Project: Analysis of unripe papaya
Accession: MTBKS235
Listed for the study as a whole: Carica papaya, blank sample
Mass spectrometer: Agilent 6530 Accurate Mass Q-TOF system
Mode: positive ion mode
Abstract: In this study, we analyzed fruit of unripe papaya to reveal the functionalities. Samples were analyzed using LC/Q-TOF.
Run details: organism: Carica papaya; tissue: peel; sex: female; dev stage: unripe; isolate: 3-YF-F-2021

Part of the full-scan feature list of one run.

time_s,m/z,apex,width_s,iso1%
1061,771.232,1.2e3,6,-
1062,110.097,1.9e3,6,-
1062,107.080,1.3e3,8,-
1063,478.360,2.9e3,8,-
1063,238.976,2.3e3,4,-
1063,210.181,1.9e3,7,-
1063,192.173,1.7e3,5,-
1063,248.186,1.4e3,3,-
1064,122.096,2.1e3,8,-
1064,366.264,1.2e3,3,-
1064,108.081,3.0e3,7,-
1064,124.112,2.7e3,4,-
1064,221.173,2.3e3,7,-
1064,244.182,1.7e3,2,-
1064,182.980,1.6e3,3,-
1065,229.675,1.2e3,6,-
1065,150.046,1.9e3,16,-
1069,103.955,1.2e3,3,-
1069,240.188,1.2e3,1,-
1069,77.502,1.2e3,2,-
1070,117.935,1.2e3,8,-
1070,182.980,1.6e3,8,-
1071,157.965,1.2e3,4,-
1074,186.957,1.3e3,11,-
1075,694.143,1.2e3,3,-
1075,374.144,1.6e3,4,-
1075,247.688,1.5e3,9,-
1075,207.085,1.2e3,3,-
1075,99.926,1.3e3,8,-
1076,175.976,1.8e3,53,-
1077,182.976,1.3e3,3,-
1078,487.351,1.6e3,7,-
1078,98.962,1.2e3,9,-
1079,253.165,1.8e3,5,-
1079,182.980,1.4e3,1,-
1079,301.196,1.2e3,2,-
1080,247.187,2.7e3,6,-
1080,128.952,2.2e3,56,-
1080,279.175,1.2e3,4,-
1081,238.807,1.2e3,1,-
1081,96.960,1.3e3,2,-
1081,239.684,1.2e3,5,-
1082,244.184,1.9e3,2,-
1083,157.965,1.5e3,4,-
1084,133.014,1.3e3,6,-
1084,131.931,1.4e3,7,-
1086,150.046,2.1e3,20,-
1086,151.042,1.6e3,12,-
1087,111.984,1.6e3,16,-
1087,157.966,1.4e3,5,-
1089,182.981,1.4e3,7,-
1090,77.502,1.4e3,11,-
1092,232.117,2.2e3,6,-
1093,157.998,2.2e3,1,-
1094,112.956,1.3e3,5,-
1094,182.977,1.5e3,1,-
1096,244.179,1.2e3,3,-
1096,99.926,1.3e3,5,-
1097,395.073,2.9e3,3,-
1097,402.176,1.2e3,2,-
1098,239.184,1.8e3,2,-
1098,130.967,1.3e3,5,-
1098,151.043,1.3e3,5,-
1099,157.966,1.4e3,13,-
1099,238.303,1.3e3,5,-
1099,124.963,1.3e3,16,-
1099,140.953,2.8e3,64,-
1099,247.185,1.9e3,8,-
1100,248.194,1.6e3,4,-
1101,248.192,1.4e3,5,-
1102,182.978,1.6e3,10,-
1102,239.185,1.8e3,2,-
1105,252.159,1.8e3,3,-
1106,246.173,2.3e3,7,-
1106,489.332,1.7e3,7,-
1108,133.014,1.4e3,18,-
1111,131.929,1.4e3,46,-
1112,182.982,1.4e3,3,-
1112,151.042,1.5e3,11,-
1113,253.187,2.1e3,5,-
1115,248.194,1.5e3,6,-
1115,182.982,1.3e3,1,-
1116,77.502,1.5e3,5,-
1116,241.201,1.2e3,4,-
1117,128.952,2.0e3,37,-
1118,262.191,2.3e3,9,-
1118,130.967,1.3e3,10,-
1120,87.925,1.6e3,45,-
1120,182.981,1.6e3,9,-
1122,113.963,2.0e3,78,-
1124,245.170,1.8e3,1,-
1125,121.138,1.7e3,14,-
1125,175.976,1.7e3,70,-
1126,924.015,2.9e3,21,-
1126,133.014,1.2e3,6,-
1128,182.978,1.6e3,4,-
1128,99.926,1.2e3,27,-
1128,140.953,2.9e3,29,-
1129,207.085,1.2e3,12,-
1129,150.045,2.6e3,44,-
1129,151.042,1.5e3,15,-
1130,119.050,1.2e3,5,-
1130,240.196,2.4e3,5,34
1130,121.139,1.7e3,4,-
1131,273.181,1.9e3,7,-
1131,113.963,1.5e3,5,-
1131,182.978,1.6e3,9,-
1132,459.120,1.6e3,1,-
1132,273.184,2.0e3,3,-
1132,159.023,1.5e3,4,-
1132,87.925,1.4e3,13,-
1132,107.051,1.7e3,4,-
1132,145.049,1.7e3,5,-
1133,422.072,1.3e3,3,-
1133,109.029,1.3e3,4,-
1133,817.138,1.9e3,3,-
1134,249.060,1.6e3,5,-
1134,785.200,1.4e3,4,-
1134,421.072,2.3e3,4,-
1134,477.057,2.0e3,5,-
1134,413.154,1.9e3,6,-
1135,107.049,1.4e3,2,-
1135,472.007,1.5e3,4,-
1136,244.181,1.6e3,8,-
1137,112.957,1.2e3,2,-
1137,109.101,1.7e3,4,-
1141,298.091,1.5e3,5,-
1142,334.983,1.4e3,5,-
1142,128.953,1.5e3,1,-
1142,151.043,1.3e3,7,-
1143,111.984,1.5e3,21,-
1143,240.195,1.3e3,5,-
1143,131.930,1.4e3,9,-
1144,254.191,1.2e3,2,-
1144,158.001,2.7e3,96,-
1144,238.682,2.4e3,7,-
1146,246.177,2.8e3,5,-
1147,87.925,1.5e3,21,-
1147,254.194,1.2e3,4,-
1150,239.188,1.6e3,10,-
1150,88.932,1.2e3,4,-
1151,182.979,1.8e3,16,-
1151,133.013,1.5e3,16,-
1151,207.087,1.2e3,8,-
1151,98.963,1.3e3,5,-
1152,128.954,1.4e3,2,-
1152,109.944,1.3e3,26,-
1153,151.043,1.2e3,13,-
1153,239.184,1.5e3,7,-
1154,128.951,1.5e3,5,-
1155,403.258,2.2e3,4,-
1156,99.925,1.3e3,9,-
1158,239.188,1.3e3,4,-
1159,238.683,1.6e3,10,-
1160,99.924,1.2e3,5,-
1160,150.045,2.2e3,44,-
1161,96.961,1.4e3,19,-
1161,157.966,1.2e3,8,-
1161,103.956,1.3e3,6,-
1162,128.952,1.8e3,41,-
1163,111.984,1.5e3,70,-
1164,109.944,1.5e3,14,-
1164,131.930,1.3e3,30,-
1165,87.925,1.5e3,46,-
1165,151.042,1.5e3,9,-
1167,140.953,2.6e3,68,-
1167,182.979,1.6e3,4,-
1167,99.928,1.3e3,5,-
1168,425.299,1.6e3,4,-
1168,694.139,1.2e3,10,-
1171,59.051,1.4e3,5,-
1172,239.184,1.2e3,3,-
1172,207.087,1.5e3,17,-
1173,151.043,1.3e3,13,-
1175,475.353,1.6e3,23,-
1176,475.349,1.5e3,3,-
1176,182.981,1.6e3,5,-
1177,109.944,1.3e3,11,-
1179,924.014,3.1e3,20,-
1179,182.976,1.2e3,3,-
1180,131.929,1.2e3,3,-
1180,238.681,1.3e3,10,-
1181,157.965,1.2e3,8,-
1183,122.053,2.9e3,20,-
1183,109.944,1.3e3,8,-
1183,182.980,1.4e3,3,-
1186,182.976,1.3e3,3,-
1186,131.930,1.2e3,9,-
1187,98.965,1.3e3,3,-
1190,108.074,1.4e3,10,-
1191,158.001,2.2e3,2,-
1191,59.051,1.2e3,10,-
1191,57.071,1.2e3,8,-
1193,182.978,1.6e3,9,-
1196,238.681,1.2e3,5,-
1197,158.001,2.4e3,101,-
1197,182.974,1.6e3,3,-
1197,185.117,1.4e3,2,-
1201,924.014,3.1e3,13,-
1201,109.944,1.6e3,7,-
1202,101.095,1.3e3,4,-
1204,360.105,1.3e3,4,-
1205,182.978,1.2e3,2,-
1206,252.178,1.7e3,4,-
1207,218.211,2.4e3,5,-
1208,182.980,1.7e3,3,-
1208,131.930,1.5e3,36,-
1212,87.925,1.7e3,9,-
1212,128.951,1.5e3,3,-
1213,309.227,1.5e3,11,-
1214,182.981,1.5e3,3,-
1215,96.961,1.2e3,9,-
1216,129.054,1.4e3,8,-
1217,128.954,1.2e3,5,-
1219,207.158,2.8e3,8,-
1219,128.952,1.4e3,15,-
1222,107.072,1.8e3,8,-
1223,140.954,2.6e3,31,-
1225,238.182,2.8e3,2,-
1225,113.963,1.6e3,46,-
1226,121.138,2.0e3,20,-
1226,475.351,1.2e3,16,-
1226,175.976,1.3e3,33,-
1228,101.066,1.3e3,2,-
1228,88.932,1.2e3,30,-
1229,184.114,1.2e3,26,-
1229,182.978,1.6e3,19,-
1229,238.681,1.2e3,12,-
1230,129.054,1.8e3,13,-
1230,475.350,1.2e3,5,-
1231,59.051,1.3e3,9,-
1234,131.930,1.5e3,30,-
1234,101.064,1.5e3,9,-
1236,140.955,2.0e3,3,-
1237,223.062,1.4e3,6,-
1238,128.952,1.6e3,16,-
1239,96.961,1.7e3,7,-
1239,107.072,1.5e3,20,-
1240,182.980,1.8e3,5,-
1241,157.998,1.6e3,2,-
1242,182.977,1.3e3,3,-
1242,157.965,1.2e3,4,-
1243,924.015,2.7e3,21,-
1244,109.944,1.4e3,46,-
1245,87.926,1.3e3,4,-
1245,182.980,1.4e3,4,-
1245,99.927,1.2e3,15,-
1246,182.975,1.3e3,2,-
1248,87.925,1.6e3,17,-
1248,140.954,2.3e3,33,-
1251,182.980,1.4e3,8,-
1257,131.929,1.4e3,15,-
1258,182.981,1.9e3,3,-
1258,98.963,1.2e3,5,-
1259,223.064,1.5e3,19,-
1259,77.501,1.2e3,16,-
1259,184.114,1.9e3,13,-
1260,98.964,1.3e3,8,-
1261,175.976,1.2e3,21,-
1264,128.952,1.4e3,62,-
1264,182.978,1.4e3,6,-
1264,495.378,2.1e3,7,-
1264,88.932,1.4e3,14,-
1265,124.963,1.3e3,7,-
1268,342.263,2.8e3,4,-
1268,302.182,1.3e3,3,-
1269,603.361,1.3e3,5,-
1269,302.186,1.2e3,3,-
1271,171.148,1.8e3,12,-
1273,223.062,1.3e3,2,-
1273,171.150,1.5e3,3,-
1273,77.501,1.2e3,3,-
1274,103.955,1.4e3,13,-
1276,59.052,1.3e3,7,-
1278,924.014,2.8e3,21,-
1279,87.925,1.6e3,17,-
1279,182.974,1.2e3,5,-
1279,182.980,1.9e3,13,-
1281,223.063,1.5e3,11,-
1281,140.957,1.8e3,1,-
1282,109.944,1.5e3,15,-
1283,182.979,1.4e3,4,-
1285,122.053,3.1e3,20,-
1286,111.984,1.4e3,131,-
1289,59.052,1.2e3,8,-
1290,99.926,1.3e3,10,-
1294,223.063,1.7e3,15,-
1294,96.961,1.5e3,33,-
1296,158.001,2.0e3,4,-
1298,182.981,1.2e3,1,-
1300,217.107,1.2e3,13,-
1303,182.979,1.4e3,2,-
1305,96.961,1.2e3,18,-
1306,158.001,1.6e3,2,-
1306,109.944,1.3e3,20,-
1307,113.963,1.6e3,34,-
1310,223.065,1.3e3,5,-
1310,182.978,1.6e3,9,-
1312,158.000,1.7e3,5,-
1313,924.015,2.7e3,21,-
1313,175.976,1.4e3,32,-
1314,140.954,2.3e3,48,-
1314,124.962,1.3e3,33,-
1315,131.930,1.5e3,66,-
1317,238.180,1.7e3,31,-
1318,182.982,1.6e3,1,-
1319,223.065,1.3e3,3,-
1322,182.980,1.9e3,13,-
1322,158.000,1.7e3,15,-
1325,924.014,2.9e3,21,-
1325,128.952,1.4e3,16,-
1328,265.200,1.3e3,7,-
1330,113.963,1.7e3,39,-
1333,105.034,1.6e3,3,-
1333,175.095,1.2e3,3,-
1333,140.955,2.0e3,5,-
1334,217.107,1.2e3,6,-
1335,128.954,1.2e3,5,-
1337,158.001,1.6e3,12,-
1337,140.954,2.2e3,8,-
1338,131.930,1.4e3,23,-
1338,182.981,1.5e3,6,-
1339,115.076,1.7e3,7,-
1340,111.044,2.7e3,8,-
1340,128.952,1.4e3,10,-
1343,140.954,2.0e3,13,-
1345,238.181,1.8e3,6,-
1345,182.978,1.7e3,5,-
1349,694.139,1.2e3,5,-
1350,158.000,1.6e3,18,-
1350,924.015,2.7e3,20,-
1351,128.952,1.2e3,19,-
1352,109.944,1.6e3,59,-
1353,182.981,1.8e3,8,-
1354,123.044,1.3e3,3,-
1355,87.925,1.6e3,24,-
1355,238.179,1.4e3,8,-
1358,217.106,1.2e3,7,-
1359,396.223,1.6e3,3,-
1359,111.984,1.4e3,22,-
1361,247.245,1.9e3,4,-
1361,238.180,1.4e3,10,-
1362,182.981,1.5e3,2,-
1363,124.962,1.4e3,9,-
1364,182.977,1.5e3,3,-
1365,694.140,1.2e3,5,-
1367,182.980,1.6e3,5,-
1367,158.000,1.5e3,15,-
1368,217.106,1.3e3,8,-
1370,140.954,2.1e3,39,-
1372,217.108,1.3e3,18,-
1374,101.070,1.3e3,10,-
1375,182.979,1.7e3,13,-
1376,238.180,1.5e3,12,-
1377,103.955,1.4e3,22,-
1378,924.014,2.5e3,20,-
1380,128.952,1.5e3,16,-
1383,182.977,1.6e3,1,-
1385,694.143,1.2e3,8,-
1386,59.054,1.2e3,6,-
1387,493.334,1.3e3,4,-
1388,131.930,1.7e3,49,-
1390,182.981,1.9e3,6,-
1390,111.984,1.5e3,26,-
1390,158.002,1.6e3,8,-
1390,77.502,1.4e3,2,-
1391,59.052,1.3e3,2,-
1393,430.207,1.9e3,3,-
1394,238.179,1.3e3,11,-
1394,694.140,1.2e3,18,-
1394,113.963,1.5e3,43,-
1397,924.014,2.7e3,20,-
1398,59.051,1.2e3,3,-
1400,182.979,1.6e3,7,-
1400,157.999,1.5e3,6,-
1401,223.064,2.0e3,76,-
1402,158.001,1.3e3,7,-
1403,140.953,1.6e3,2,-
1404,124.963,1.2e3,16,-
1406,217.107,1.5e3,22,-
1406,87.925,1.5e3,39,-
1408,140.955,2.0e3,25,-
1410,182.978,1.7e3,8,-
1410,239.128,1.3e3,5,-
1410,238.180,1.6e3,10,-
1411,214.180,1.4e3,13,-
1411,128.951,1.3e3,6,-
1412,217.108,1.4e3,15,-
1414,239.127,1.4e3,4,-
1414,101.071,1.5e3,32,-
1414,217.105,1.4e3,5,-
1416,182.975,1.5e3,2,-
1416,59.053,1.5e3,5,-
1416,182.980,1.6e3,3,-
1417,103.956,1.2e3,20,-
1417,223.063,2.1e3,8,-
1417,490.335,1.2e3,4,-
1420,115.111,2.2e3,6,-
1421,140.956,1.7e3,5,-
1421,128.953,1.3e3,20,-
